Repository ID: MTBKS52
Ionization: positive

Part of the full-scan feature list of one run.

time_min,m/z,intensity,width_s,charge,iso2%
11.91,530.273,2.4e1,5,-,-
11.92,490.266,7.0e1,5,-,-
11.92,243.214,1.8e1,4,-,-
11.92,336.267,7.2e1,7,-,-
11.92,261.227,5.2e1,7,-,-
11.92,186.967,3.7e1,3,-,-
11.92,489.157,2.1e1,10,-,-
11.92,469.135,1.8e1,3,-,-
11.93,143.960,2.7e1,5,-,-
11.95,487.154,1.6e1,4,-,-
11.97,572.439,2.0e1,5,-,-
12.01,528.408,3.7e1,4,-,-
12.01,533.376,2.6e1,3,-,-
12.02,356.158,2.6e1,5,-,-
12.02,678.384,2.2e1,4,-,-
12.02,415.309,1.8e1,4,-,-
12.03,186.971,3.0e1,5,-,-
12.03,331.286,3.7e1,4,-,-
12.03,423.330,2.8e1,4,-,-
12.04,424.355,3.5e1,3,-,-
12.04,291.259,3.2e1,3,-,-
12.04,140.997,3.0e1,7,-,-
12.05,380.330,6.3e1,4,-,-
12.05,141.960,3.5e1,11,-,-
12.07,366.322,4.8e1,4,-,-
12.07,379.311,4.4e1,4,-,-
12.08,128.951,2.3e1,9,-,-
12.10,143.961,3.1e1,7,-,-
12.12,476.278,4.1e1,3,-,-
12.12,907.593,2.3e1,4,-,-
12.14,510.212,3.1e1,5,-,-
12.14,141.962,3.2e1,4,-,-
12.14,115.965,2.6e1,45,-,-
12.15,161.099,3.0e1,3,-,-
12.15,949.637,2.1e1,3,-,-
12.16,619.290,5.9e1,6,-,-
12.16,262.145,4.6e1,4,-,-
12.17,561.277,2.2e1,5,-,-
12.18,598.287,7.0e1,3,-,-
12.18,524.301,6.7e1,4,-,-
